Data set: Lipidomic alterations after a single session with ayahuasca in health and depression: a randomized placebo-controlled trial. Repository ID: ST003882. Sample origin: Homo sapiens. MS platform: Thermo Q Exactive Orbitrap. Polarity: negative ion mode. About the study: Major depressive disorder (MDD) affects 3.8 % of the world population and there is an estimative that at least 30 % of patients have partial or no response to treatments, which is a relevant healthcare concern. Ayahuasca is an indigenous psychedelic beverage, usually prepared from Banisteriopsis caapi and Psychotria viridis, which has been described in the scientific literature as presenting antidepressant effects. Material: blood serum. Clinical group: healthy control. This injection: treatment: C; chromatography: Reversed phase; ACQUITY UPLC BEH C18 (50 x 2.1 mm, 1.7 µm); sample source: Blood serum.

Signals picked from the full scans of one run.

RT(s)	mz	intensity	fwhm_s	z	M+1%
19	159.1025	1.1e5	17	-	-
20	358.9514	3.3e5	22	-	-
20	273.8832	2.0e5	19	-	-
20	360.9484	1.3e5	26	-	-
20	314.8956	9.7e4	7	-	-
21	352.8567	3.6e5	24	-	-
21	425.8555	2.0e5	19	-	-
21	350.8723	1.4e5	20	-	-
21	766.6898	1.3e5	19	-	-
21	431.2282	1.2e5	15	-	-
21	580.8100	8.7e4	8	-	-
21	412.8244	3.5e5	25	1	41
21	350.8604	2.5e5	20	-	-
21	568.8281	1.5e5	16	-	-
21	504.8306	1.3e5	15	-	-
21	378.9405	1.3e5	18	-	-
21	175.0975	9.7e4	28	-	-
21	377.0037	8.8e4	6	-	-
21	233.0664	8.7e4	6	-	-
22	406.9360	3.3e5	22	1	28
22	331.9555	1.1e5	17	-	-
22	388.8793	1.0e5	13	-	-
22	523.8398	8.8e4	12	-	-
23	125.9001	2.8e5	12	-	-
23	629.7456	2.3e5	22	-	-
23	172.9645	1.4e5	12	-	-
23	237.9575	1.2e5	16	-	-
23	492.8482	1.9e5	21	-	-
23	370.9228	8.9e4	17	-	-
24	490.8512	3.5e5	17	-	-
24	430.9906	2.6e5	21	-	-
24	600.8180	1.3e5	16	-	-
24	690.7105	1.2e5	21	-	-
24	484.9132	1.2e5	16	-	-
24	549.8601	1.0e5	11	-	-
24	436.9289	9.2e4	14	-	-
24	225.1132	8.5e4	9	-	-
25	241.1808	9.4e4	26	-	-
25	312.9064	9.3e4	27	-	-
25	310.9564	8.6e4	14	-	-
25	375.1659	8.4e4	16	-	-
26	175.9542	1.0e5	20	-	-
26	551.7685	2.9e5	18	-	-
26	630.7435	2.1e5	19	-	-
26	394.8631	1.5e5	15	-	-
26	436.8582	1.2e5	25	-	-
26	353.8568	1.1e5	20	-	-
26	133.9916	1.1e5	7	-	-
26	472.8823	9.8e4	10	-	-
26	491.8008	8.7e4	9	-	-
27	394.9035	1.1e5	16	-	-
27	433.8316	8.6e4	13	-	-
28	572.8051	2.4e5	28	-	-
28	519.2400	1.5e5	26	-	-
28	567.2241	9.1e4	4	-	-
28	345.1554	8.7e4	4	-	-
29	547.8627	3.7e5	12	1	29
29	237.9502	2.7e5	22	-	-
29	190.8945	2.3e5	18	-	-
29	376.9440	2.3e5	12	-	-
29	471.8821	2.1e5	12	-	-
29	550.8596	1.6e5	19	-	-
29	296.9198	1.3e5	15	-	-
29	689.7125	1.3e5	22	-	-
29	511.8092	1.1e5	20	-	-
29	472.8415	9.9e4	14	-	-
29	329.1606	9.1e4	19	-	-
29	112.0016	8.6e4	16	-	-
29	494.8278	1.7e5	29	-	-
29	452.8733	1.6e5	15	-	-
29	610.7893	1.5e5	21	-	-
29	155.1076	9.9e4	7	-	-
30	236.9530	3.9e5	22	-	-
30	188.8975	3.2e5	15	-	-
30	433.9550	2.2e5	15	-	-
30	768.6878	1.0e5	6	-	-
30	261.1344	9.1e4	11	-	-
31	470.8847	2.6e5	11	-	-
31	467.2865	9.0e4	24	-	-
32	393.9039	5.0e5	17	-	-
32	435.8608	1.9e5	29	-	-
32	230.9346	1.7e5	14	-	-
32	172.9656	1.4e5	27	-	-
32	172.9507	1.2e5	16	-	-
33	451.8749	3.6e5	12	-	-
33	458.0101	1.6e5	18	-	-
33	529.8520	1.3e5	14	-	-
33	625.8399	1.2e5	10	-	-
33	276.9684	1.0e5	28	-	-
33	117.0193	8.5e4	6	-	-
33	182.9498	8.5e4	7	-	-
34	316.9256	1.9e5	15	-	-
34	356.9764	1.9e5	20	-	-
34	357.9744	1.1e5	16	-	-
35	278.0006	4.9e5	18	-	-
35	130.9921	3.0e5	12	-	-
35	172.9499	1.5e5	11	-	-
35	654.8079	1.2e5	20	-	-
35	470.8279	1.2e5	30	-	-
35	453.8719	1.1e5	11	-	-
35	339.2901	9.3e4	21	-	-
36	125.9001	2.0e5	10	-	-
37	307.9931	3.6e5	17	-	-
37	546.2590	3.0e5	13	1	26
37	385.9704	2.3e5	17	-	-
37	489.2475	1.0e5	18	-	-
38	299.1498	9.5e4	18	-	-
39	452.0722	1.4e5	15	-	-
39	256.9579	1.1e5	14	-	-
40	158.9754	3.0e5	33	-	-
40	474.8538	1.7e5	12	-	-
40	332.8838	1.5e5	27	-	-
40	209.9689	5.0e5	11	-	-
40	238.0774	4.8e5	4	-	-
40	617.7367	2.9e5	4	2	51
40	470.6685	1.3e5	6	-	-
40	297.0077	1.1e5	5	-	-
40	696.7712	1.0e5	3	2	69
41	414.8867	2.9e5	10	-	-
41	141.0110	2.4e5	10	-	-
41	336.9095	1.7e5	11	-	-
41	471.1700	1.4e5	3	-	-
41	225.0696	1.0e5	3	-	-
41	314.8733	9.8e4	23	-	-
41	176.9836	9.1e4	9	-	-
42	396.9306	2.6e5	9	-	-
42	115.9207	2.4e5	15	-	-
42	148.9701	1.8e5	7	-	-
42	276.9428	1.6e5	5	-	-
42	255.9603	1.4e5	20	-	-
42	125.0431	1.2e5	19	-	-
42	194.9398	1.1e5	7	-	-
43	305.0235	4.9e5	4	-	-
43	141.0112	2.8e5	8	-	-
43	336.9640	2.3e5	7	-	-
43	143.9913	1.3e5	10	-	-
43	381.0091	1.2e5	6	-	-
43	418.9129	1.1e5	4	-	-
43	387.0259	1.0e5	6	-	-
43	127.9965	9.2e4	9	-	-
43	282.9482	8.9e4	7	-	-
43	314.9820	8.8e4	9	-	-
43	289.9084	5.3e5	3	-	-
43	290.8836	1.3e5	3	-	-
44	195.0033	4.2e5	3	-	-
44	258.9162	3.0e5	6	-	-
44	192.9468	2.4e5	3	-	-
45	192.9585	5.3e5	6	-	-
45	144.9620	4.9e5	3	-	-
45	162.8390	3.4e5	4	-	-
45	242.0128	3.4e5	5	-	-
45	173.0090	3.2e5	4	-	-
45	292.8180	3.1e5	4	-	-
45	254.9815	3.0e5	3	-	-
45	294.8148	2.9e5	4	-	-
45	350.7764	1.9e5	4	-	-
45	427.0499	1.7e5	6	-	-
45	173.8287	1.6e5	4	-	-
45	133.9917	1.5e5	3	-	-
45	313.1294	1.5e5	4	-	-
45	562.9967	1.4e5	5	-	-
45	153.8685	1.4e5	3	-	-
45	177.0404	1.3e5	4	-	-
45	217.0173	1.1e5	3	-	-
45	312.9078	1.0e5	6	-	-
45	341.1603	1.0e5	7	-	-
45	225.1132	9.1e4	3	-	-
45	156.9156	4.9e5	4	-	-
45	181.0003	4.4e5	5	-	-
45	132.9002	3.3e5	4	-	-
45	437.1450	3.3e5	3	-	-
45	296.9995	3.2e5	3	-	-
45	174.0407	3.1e5	3	-	-
45	165.0053	3.1e5	7	-	-
45	243.0873	3.0e5	4	-	-
45	129.0193	3.0e5	6	-	-
45	212.8773	2.9e5	4	-	-
45	216.9092	2.7e5	4	-	-
45	201.0768	2.7e5	6	-	-
45	161.0455	2.6e5	6	-	-
45	662.3154	2.5e5	4	1	46
45	146.8667	2.4e5	3	-	-
45	251.9808	2.4e5	5	-	-
45	257.1031	2.2e5	6	-	-
45	144.8697	2.1e5	4	-	-
45	244.9656	2.1e5	4	-	-
45	140.9863	2.0e5	6	-	-
45	188.0065	2.0e5	4	-	-
45	260.8732	1.9e5	3	-	-
45	245.0489	1.8e5	4	-	-
45	115.0036	1.8e5	4	-	-
45	229.0715	1.7e5	4	-	-
45	212.8394	1.6e5	4	-	-
45	183.0160	1.6e5	4	-	-
45	112.9992	1.5e5	4	-	-
45	199.0109	1.5e5	4	-	-
45	285.2071	1.4e5	6	-	-
45	443.2422	1.4e5	5	-	-
45	125.8999	1.4e5	9	-	-
45	146.9591	1.3e5	3	-	-
